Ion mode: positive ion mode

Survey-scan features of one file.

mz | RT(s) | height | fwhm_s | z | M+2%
286.627 | 640 | 1.7e1 | 4 | - | -
730.787 | 640 | 1.6e1 | 5 | - | -
186.961 | 642 | 3.7e1 | 3 | - | -
111.987 | 642 | 2.1e1 | 9 | - | -
617.260 | 642 | 1.6e1 | 7 | - | -
397.393 | 644 | 1.4e1 | 6 | - | -
169.980 | 645 | 1.3e1 | 5 | - | -
113.967 | 646 | 4.9e1 | 28 | - | -
130.016 | 646 | 1.3e1 | 5 | - | -
412.216 | 647 | 2.0e1 | 7 | - | -
240.101 | 648 | 1.5e1 | 3 | - | -
141.964 | 650 | 4.4e1 | 15 | - | -
139.992 | 650 | 3.7e1 | 53 | - | -
158.007 | 650 | 2.3e1 | 12 | - | -
141.002 | 650 | 1.5e1 | 6 | - | -
128.952 | 651 | 3.3e1 | 4 | 1 | -
110.020 | 651 | 3.5e1 | 41 | - | -
111.986 | 651 | 1.7e1 | 9 | - | -
186.962 | 652 | 4.2e1 | 13 | - | -
115.969 | 652 | 2.3e1 | 9 | - | -
128.956 | 654 | 3.8e1 | 4 | - | -
241.893 | 654 | 1.5e1 | 5 | - | -
595.294 | 656 | 1.8e1 | 3 | - | -
128.953 | 656 | 3.2e1 | 12 | - | -
141.963 | 657 | 4.3e1 | 8 | - | -
141.002 | 658 | 1.6e1 | 6 | - | -
578.282 | 659 | 2.2e1 | 7 | - | -
278.224 | 659 | 6.4e1 | 10 | - | -
184.994 | 660 | 3.0e1 | 9 | - | -
111.522 | 660 | 2.7e1 | 47 | - | -
595.297 | 662 | 2.3e1 | 5 | - | -
169.983 | 662 | 1.3e1 | 8 | - | -
186.967 | 663 | 3.7e1 | 5 | - | -
186.962 | 665 | 4.2e1 | 10 | - | -
158.007 | 666 | 2.4e1 | 13 | - | -
487.254 | 666 | 2.1e1 | 6 | - | -
494.328 | 666 | 1.5e1 | 7 | - | -
113.966 | 666 | 4.8e1 | 22 | - | -
112.965 | 666 | 1.4e1 | 5 | - | -
113.015 | 667 | 1.6e1 | 4 | - | -
334.251 | 668 | 3.1e1 | 9 | - | -
140.995 | 668 | 1.6e1 | 5 | - | -
100.510 | 668 | 3.6e1 | 59 | 1 | -
115.968 | 669 | 2.9e1 | 34 | - | -
112.519 | 669 | 1.8e1 | 27 | - | -
982.033 | 669 | 1.8e1 | 3 | - | -
558.182 | 669 | 1.4e1 | 10 | - | -
505.261 | 670 | 3.3e1 | 12 | - | -
487.247 | 670 | 2.7e1 | 8 | - | -
141.002 | 670 | 1.4e1 | 4 | - | -
184.990 | 671 | 2.5e1 | 25 | - | -
479.295 | 672 | 5.6e1 | 8 | 1 | -
479.303 | 672 | 6.0e1 | 11 | 1 | -
141.964 | 672 | 4.1e1 | 9 | - | -
128.955 | 673 | 3.5e1 | 20 | - | -
337.272 | 673 | 2.5e1 | 3 | - | -
186.969 | 674 | 3.8e1 | 8 | - | -
452.248 | 674 | 2.2e1 | 4 | - | -
1352.742 | 674 | 3.9e1 | 6 | - | -
1019.298 | 674 | 1.9e1 | 8 | - | -
1358.077 | 674 | 1.6e1 | 6 | - | -
1032.543 | 674 | 1.6e1 | 5 | - | -
291.200 | 675 | 4.2e1 | 9 | - | -
1014.553 | 675 | 3.2e1 | 6 | 2 | -
1358.401 | 675 | 1.7e1 | 4 | - | -
1014.304 | 675 | 1.5e1 | 5 | - | -
1019.527 | 675 | 1.5e1 | 2 | - | -
1019.063 | 675 | 2.4e1 | 7 | - | -
1015.560 | 675 | 1.9e1 | 6 | - | -
632.203 | 675 | 1.9e1 | 6 | - | -
140.998 | 676 | 2.4e1 | 4 | - | -
158.006 | 676 | 1.7e1 | 15 | - | -
1352.073 | 676 | 1.4e1 | 7 | 3 | -
287.630 | 676 | 1.3e1 | 5 | - | -
1014.801 | 676 | 4.2e1 | 7 | 2 | -
1018.543 | 676 | 2.5e1 | 6 | 2 | -
186.963 | 677 | 4.3e1 | 4 | - | -
1357.740 | 677 | 1.7e1 | 4 | 1 | -
1018.809 | 677 | 3.3e1 | 5 | - | -
337.283 | 677 | 3.0e1 | 6 | - | -
1015.059 | 677 | 2.6e1 | 6 | - | -
111.987 | 677 | 2.2e1 | 3 | - | -
1028.514 | 677 | 1.4e1 | 6 | - | -
633.205 | 678 | 2.9e1 | 7 | - | -
130.012 | 678 | 1.7e1 | 7 | - | -
1358.077 | 678 | 1.6e1 | 6 | - | -
497.314 | 679 | 5.2e1 | 11 | - | -
636.218 | 679 | 2.0e1 | 6 | - | -
619.255 | 679 | 1.7e1 | 4 | - | -
633.198 | 679 | 2.7e1 | 5 | - | -
568.243 | 679 | 1.9e1 | 7 | - | -
113.969 | 680 | 3.9e1 | 9 | - | -
537.305 | 680 | 3.8e1 | 4 | - | -
523.298 | 680 | 3.4e1 | 7 | - | -
569.258 | 680 | 1.9e1 | 5 | - | -
580.291 | 681 | 3.7e1 | 11 | - | -
154.987 | 681 | 2.3e1 | 3 | - | -
632.202 | 681 | 2.1e1 | 5 | - | -
635.207 | 681 | 2.9e1 | 4 | - | -
263.242 | 681 | 2.2e1 | 6 | - | -
596.321 | 681 | 1.7e1 | 7 | - | -
637.195 | 682 | 1.9e1 | 9 | - | -
532.358 | 682 | 3.0e1 | 7 | - | -
186.959 | 683 | 2.7e1 | 3 | - | -
111.985 | 683 | 1.5e1 | 5 | - | -
261.225 | 684 | 3.5e1 | 9 | - | -
241.890 | 684 | 1.6e1 | 10 | - | -
488.257 | 684 | 5.9e1 | 4 | 1 | -
537.302 | 684 | 5.4e1 | 4 | - | -
113.017 | 684 | 2.1e1 | 16 | - | -
1009.522 | 684 | 1.3e1 | 4 | - | -
546.361 | 685 | 3.2e1 | 3 | - | -
561.182 | 685 | 2.8e1 | 4 | - | -
354.281 | 685 | 2.8e1 | 5 | - | -
696.418 | 685 | 2.6e1 | 8 | - | -
498.314 | 685 | 2.1e1 | 8 | - | -
355.288 | 685 | 2.9e1 | 4 | - | -
263.241 | 685 | 1.7e1 | 4 | - | -
533.353 | 685 | 1.4e1 | 4 | - | -
337.279 | 686 | 3.7e1 | 6 | 1 | -
701.374 | 686 | 2.6e1 | 9 | - | -
186.970 | 687 | 3.2e1 | 4 | - | -
128.954 | 687 | 3.0e1 | 18 | - | -
263.241 | 687 | 1.7e1 | 4 | - | -
955.572 | 688 | 1.8e1 | 5 | - | -
460.287 | 688 | 4.6e1 | 9 | - | -
130.971 | 688 | 1.8e1 | 4 | - | -
534.219 | 688 | 1.6e1 | 5 | - | -
470.246 | 689 | 3.7e1 | 7 | - | -
392.196 | 689 | 2.1e1 | 5 | - | -
469.126 | 689 | 1.8e1 | 4 | - | -
577.223 | 690 | 2.1e1 | 5 | - | -
275.211 | 690 | 1.9e1 | 4 | - | -
1011.515 | 690 | 1.5e1 | 5 | - | -
1012.539 | 690 | 1.5e1 | 4 | - | -
412.213 | 690 | 5.3e1 | 7 | - | -
527.241 | 690 | 4.8e1 | 8 | - | -
1024.590 | 690 | 3.6e1 | 5 | - | -
141.959 | 690 | 2.9e1 | 3 | - | -
635.214 | 690 | 2.8e1 | 5 | 1 | -
984.575 | 690 | 2.5e1 | 7 | - | -
1009.528 | 690 | 2.4e1 | 4 | - | -
184.989 | 690 | 2.3e1 | 5 | - | -
241.889 | 690 | 1.6e1 | 8 | - | -
241.201 | 690 | 1.4e1 | 4 | - | -
558.177 | 691 | 4.3e1 | 10 | - | -
467.131 | 691 | 1.9e1 | 7 | - | -
560.185 | 691 | 1.7e1 | 8 | - | -
955.587 | 691 | 1.6e1 | 4 | - | -
982.552 | 691 | 6.2e1 | 9 | 1 | -
637.202 | 691 | 1.7e1 | 5 | - | -
527.250 | 692 | 5.3e1 | 6 | 1 | 52
507.275 | 692 | 4.5e1 | 12 | - | -
580.300 | 692 | 4.4e1 | 5 | - | -
259.211 | 692 | 4.4e1 | 5 | - | -
186.955 | 692 | 2.6e1 | 2 | - | -
601.289 | 692 | 1.7e1 | 5 | - | -
111.982 | 693 | 1.5e1 | 7 | - | -
992.610 | 693 | 3.8e1 | 4 | - | -
561.392 | 694 | 4.7e1 | 7 | - | -
1083.563 | 694 | 1.4e1 | 5 | - | -
569.242 | 694 | 5.9e1 | 10 | - | -
515.326 | 694 | 4.3e1 | 2 | - | -
240.102 | 694 | 1.8e1 | 4 | - | -
453.247 | 694 | 1.6e1 | 6 | - | -
229.144 | 694 | 1.4e1 | 2 | - | -
553.281 | 695 | 3.9e1 | 6 | - | -
545.793 | 695 | 3.4e1 | 6 | 1 | -
288.634 | 695 | 2.7e1 | 10 | - | -
619.269 | 695 | 3.4e1 | 3 | - | -
544.786 | 695 | 3.0e1 | 5 | - | -
572.247 | 695 | 2.6e1 | 5 | 2 | -
184.988 | 695 | 2.5e1 | 6 | - | -
610.256 | 695 | 2.2e1 | 8 | - | -
130.973 | 695 | 1.8e1 | 7 | - | -
489.270 | 695 | 1.7e1 | 3 | - | -
158.006 | 695 | 1.7e1 | 5 | - | -
262.229 | 696 | 2.8e1 | 8 | - | -
406.189 | 696 | 2.5e1 | 4 | - | -
263.240 | 696 | 1.6e1 | 4 | - | -
574.263 | 696 | 1.5e1 | 7 | - | -
543.280 | 696 | 5.8e1 | 8 | - | -
571.246 | 696 | 3.3e1 | 8 | - | -
115.968 | 696 | 2.2e1 | 9 | - | -
461.159 | 696 | 1.6e1 | 3 | - | -
561.271 | 697 | 3.5e1 | 6 | - | -
141.968 | 697 | 3.3e1 | 3 | - | -
539.301 | 697 | 2.9e1 | 6 | - | -
554.297 | 697 | 1.5e1 | 2 | - | -
313.031 | 697 | 1.4e1 | 6 | - | -
515.326 | 698 | 4.3e1 | 5 | - | -
610.245 | 698 | 2.0e1 | 9 | - | -
542.784 | 698 | 1.8e1 | 7 | - | -
635.209 | 698 | 4.6e1 | 7 | 1 | 73
633.205 | 698 | 3.7e1 | 13 | - | -
286.122 | 698 | 2.5e1 | 9 | - | -
405.270 | 698 | 1.3e1 | 4 | - | -
533.353 | 699 | 5.8e1 | 4 | - | -
337.278 | 699 | 4.4e1 | 6 | - | -
286.127 | 699 | 3.1e1 | 5 | - | -
311.031 | 699 | 2.4e1 | 5 | - | -
800.445 | 699 | 1.9e1 | 6 | - | -
544.284 | 699 | 4.9e1 | 9 | - | -
542.284 | 699 | 4.0e1 | 4 | - | -
543.779 | 700 | 3.6e1 | 7 | - | -
229.150 | 700 | 1.5e1 | 5 | - | -
597.314 | 702 | 2.9e1 | 7 | - | -
141.963 | 704 | 4.7e1 | 25 | - | -
143.964 | 704 | 2.8e1 | 12 | - | -
140.998 | 704 | 2.6e1 | 13 | - | -
101.075 | 704 | 1.7e1 | 9 | - | -
523.295 | 705 | 6.1e1 | 9 | - | -
597.314 | 705 | 2.9e1 | 7 | - | -
141.990 | 706 | 1.9e1 | 4 | - | -
1103.310 | 707 | 3.0e1 | 5 | - | -
182.966 | 707 | 2.1e1 | 3 | - | -
1470.753 | 707 | 1.4e1 | 3 | 1 | -
1114.810 | 707 | 2.5e1 | 4 | - | -
154.997 | 707 | 1.4e1 | 5 | - | -
117.963 | 707 | 1.4e1 | 5 | - | -
184.990 | 708 | 3.2e1 | 8 | - | -
1114.565 | 708 | 1.5e1 | 4 | - | -
1117.301 | 708 | 1.4e1 | 5 | - | -
145.960 | 708 | 1.3e1 | 3 | - | -
1102.809 | 708 | 3.7e1 | 5 | - | -
110.020 | 708 | 3.6e1 | 116 | - | -
1103.560 | 708 | 3.3e1 | 6 | 2 | -
1115.053 | 708 | 1.8e1 | 5 | - | -
158.011 | 708 | 1.5e1 | 5 | - | -
1117.540 | 708 | 1.5e1 | 4 | - | -
113.968 | 709 | 5.0e1 | 49 | - | -
1104.324 | 709 | 2.8e1 | 4 | - | -
165.991 | 709 | 1.4e1 | 6 | - | -
158.005 | 710 | 1.9e1 | 9 | - | -
182.970 | 711 | 2.9e1 | 6 | - | -
130.969 | 711 | 1.9e1 | 16 | - | -
145.956 | 712 | 1.7e1 | 4 | - | -
223.992 | 712 | 1.6e1 | 8 | - | -
529.260 | 715 | 2.0e1 | 11 | - | -
507.284 | 716 | 5.9e1 | 10 | - | -
616.465 | 716 | 2.5e1 | 6 | - | -
115.968 | 716 | 2.4e1 | 22 | - | -
366.384 | 716 | 1.5e1 | 8 | - | -
471.251 | 717 | 6.0e1 | 4 | - | -
184.992 | 717 | 3.6e1 | 6 | - | -
660.493 | 718 | 1.9e1 | 3 | - | -
112.520 | 719 | 2.6e1 | 28 | - | -
616.473 | 719 | 2.7e1 | 6 | - | -
433.240 | 719 | 2.1e1 | 4 | - | -
241.890 | 719 | 2.0e1 | 5 | - | -
130.011 | 719 | 1.4e1 | 5 | - | -
512.418 | 720 | 1.8e1 | 5 | - | -
356.161 | 720 | 1.5e1 | 4 | - | -
498.411 | 720 | 3.1e1 | 6 | - | -
572.445 | 721 | 4.2e1 | 7 | - | -
467.365 | 721 | 2.8e1 | 5 | - | -
158.008 | 721 | 1.5e1 | 8 | - | -
423.334 | 722 | 5.7e1 | 4 | - | -
397.343 | 722 | 2.3e1 | 7 | 1 | -
117.961 | 722 | 1.5e1 | 9 | - | -
141.967 | 723 | 4.3e1 | 4 | - | -
415.304 | 723 | 3.8e1 | 5 | - | -
511.388 | 723 | 2.4e1 | 2 | - | -
393.331 | 723 | 2.0e1 | 4 | - | -
243.894 | 723 | 1.6e1 | 9 | - | -
415.312 | 724 | 3.4e1 | 6 | - | -
454.383 | 724 | 4.8e1 | 5 | 1 | -
489.345 | 724 | 3.6e1 | 6 | - | -
498.400 | 724 | 3.4e1 | 4 | - | -
446.324 | 724 | 2.2e1 | 4 | - | -
499.413 | 724 | 1.5e1 | 4 | - | -
291.260 | 725 | 5.5e1 | 9 | - | -
468.392 | 725 | 3.4e1 | 3 | - | -
423.340 | 725 | 6.2e1 | 4 | - | -
336.298 | 725 | 5.5e1 | 3 | - | -
402.295 | 725 | 4.1e1 | 6 | - | -
322.300 | 725 | 2.4e1 | 7 | - | -
182.974 | 726 | 2.5e1 | 10 | - | -
141.002 | 726 | 2.2e1 | 9 | - | -
113.016 | 726 | 2.1e1 | 28 | - | -
113.965 | 727 | 3.8e1 | 6 | - | -
158.009 | 727 | 1.8e1 | 9 | - | -
459.332 | 727 | 1.6e1 | 5 | - | -
139.991 | 728 | 4.6e1 | 37 | - | -
597.302 | 728 | 3.1e1 | 4 | - | -
349.304 | 728 | 3.5e1 | 12 | - | -
241.893 | 728 | 1.8e1 | 3 | - | -
305.280 | 728 | 1.7e1 | 4 | - | -
350.323 | 728 | 1.5e1 | 5 | - | -
277.187 | 729 | 4.1e1 | 3 | - | -
371.288 | 729 | 3.3e1 | 3 | - | -
186.970 | 729 | 2.8e1 | 4 | - | -
393.325 | 729 | 2.4e1 | 4 | - | -
100.014 | 729 | 1.4e1 | 18 | - | -
117.967 | 729 | 1.4e1 | 6 | - | -
128.954 | 730 | 2.4e1 | 26 | - | -
619.292 | 730 | 1.9e1 | 7 | - | -
394.346 | 730 | 1.9e1 | 7 | - | -
327.253 | 730 | 1.9e1 | 8 | - | -
297.144 | 730 | 1.5e1 | 8 | - | -
595.271 | 730 | 1.3e1 | 6 | - | -
141.985 | 730 | 2.6e1 | 3 | - | -
262.144 | 730 | 1.7e1 | 3 | - | -
296.144 | 730 | 1.6e1 | 4 | - | -
184.988 | 731 | 3.7e1 | 5 | - | -
154.981 | 731 | 2.1e1 | 5 | - | -
305.275 | 731 | 1.3e1 | 9 | - | -
349.297 | 732 | 2.9e1 | 6 | - | -
141.960 | 732 | 2.7e1 | 6 | - | -
297.149 | 732 | 1.7e1 | 5 | - | -
498.358 | 732 | 5.3e1 | 7 | - | -
598.311 | 732 | 2.8e1 | 4 | - | -
518.331 | 732 | 1.6e1 | 4 | - | -
580.303 | 733 | 3.5e1 | 8 | - | -
182.972 | 733 | 3.3e1 | 4 | - | -
241.886 | 733 | 1.5e1 | 3 | - | -
165.991 | 733 | 1.4e1 | 5 | - | -
532.391 | 733 | 2.0e1 | 4 | - | -
140.996 | 733 | 1.8e1 | 5 | - | -
415.307 | 734 | 2.0e1 | 4 | - | -
130.971 | 734 | 1.6e1 | 5 | - | -
597.299 | 734 | 4.6e1 | 2 | - | -
337.278 | 735 | 2.1e1 | 3 | - | -
141.001 | 736 | 2.8e1 | 4 | - | -
277.224 | 736 | 1.7e1 | 2 | - | -
488.361 | 736 | 1.5e1 | 5 | - | -
349.301 | 736 | 2.2e1 | 2 | - | -
154.986 | 737 | 2.1e1 | 4 | - | -
158.005 | 737 | 1.6e1 | 7 | - | -
415.228 | 738 | 3.0e1 | 7 | - | -
141.961 | 738 | 3.6e1 | 4 | - | -
143.963 | 739 | 2.9e1 | 5 | - | -
111.981 | 739 | 1.4e1 | 7 | - | -
433.246 | 740 | 2.5e1 | 11 | - | -
125.973 | 740 | 1.4e1 | 4 | - | -
115.969 | 741 | 3.4e1 | 18 | - | -
241.887 | 741 | 2.5e1 | 6 | - | -
113.016 | 742 | 1.8e1 | 7 | - | -
130.969 | 743 | 1.6e1 | 12 | - | -
128.958 | 743 | 1.6e1 | 3 | - | -
335.269 | 745 | 3.3e1 | 5 | - | -
366.383 | 747 | 2.0e1 | 4 | - | -
184.991 | 748 | 3.5e1 | 5 | - | -
128.958 | 748 | 1.9e1 | 10 | - | -
143.965 | 748 | 4.6e1 | 32 | - | -
480.315 | 751 | 6.1e1 | 6 | 1 | -
130.973 | 751 | 1.6e1 | 6 | - | -
517.377 | 753 | 1.9e1 | 4 | - | -
145.960 | 753 | 1.5e1 | 8 | - | -
149.027 | 755 | 3.4e1 | 6 | - | -
101.073 | 755 | 1.6e1 | 11 | - | -
113.968 | 756 | 3.8e1 | 14 | - | -
140.961 | 756 | 1.9e1 | 8 | - | -
140.999 | 757 | 2.5e1 | 3 | - | -
512.416 | 757 | 2.6e1 | 6 | - | -
154.966 | 757 | 1.3e1 | 5 | - | -
141.961 | 758 | 3.6e1 | 5 | - | -
117.962 | 758 | 1.5e1 | 7 | - | -
468.398 | 759 | 3.3e1 | 10 | - | -
451.359 | 759 | 1.5e1 | 3 | - | -
130.968 | 759 | 1.3e1 | 5 | - | -
184.988 | 759 | 3.8e1 | 6 | - | -
141.966 | 760 | 4.8e1 | 8 | - | -
156.990 | 760 | 1.5e1 | 3 | - | -
130.970 | 760 | 1.4e1 | 3 | - | -
137.967 | 761 | 1.8e1 | 10 | - | -
128.953 | 761 | 1.9e1 | 15 | - | -
165.988 | 761 | 1.6e1 | 5 | - | -
100.014 | 761 | 1.5e1 | 7 | - | -
113.971 | 762 | 3.0e1 | 3 | - | -
142.992 | 762 | 1.5e1 | 8 | - | -
182.967 | 763 | 3.8e1 | 3 | - | -
241.892 | 764 | 1.8e1 | 10 | - | -
473.350 | 764 | 2.0e1 | 3 | - | -
429.327 | 765 | 4.8e1 | 14 | - | -
839.494 | 765 | 1.4e1 | 8 | - | -
407.338 | 766 | 2.0e1 | 4 | - | -
113.966 | 767 | 3.2e1 | 9 | - | -
112.519 | 767 | 2.6e1 | 36 | - | -
154.975 | 767 | 2.2e1 | 4 | - | -
424.371 | 767 | 2.0e1 | 6 | - | -
335.267 | 767 | 1.9e1 | 6 | - | -
141.959 | 768 | 2.8e1 | 4 | - | -
363.321 | 769 | 1.7e1 | 3 | - | -
223.993 | 770 | 1.7e1 | 11 | - | -
407.348 | 770 | 1.8e1 | 6 | - | -
141.000 | 771 | 2.8e1 | 16 | - | -
338.285 | 771 | 1.9e1 | 6 | - | -
243.893 | 772 | 1.6e1 | 4 | - | -
489.269 | 772 | 1.5e1 | 4 | - | -
385.302 | 773 | 3.3e1 | 4 | - | -
101.074 | 773 | 1.4e1 | 13 | - | -
839.497 | 774 | 1.4e1 | 3 | 1 | -
115.968 | 775 | 3.2e1 | 24 | - | -
338.279 | 775 | 1.8e1 | 4 | - | -
165.992 | 776 | 1.9e1 | 5 | - | -
839.517 | 777 | 1.5e1 | 4 | - | -
112.518 | 777 | 2.6e1 | 3 | - | -
509.288 | 778 | 3.4e1 | 7 | - | -
546.335 | 778 | 3.8e1 | 4 | - | -
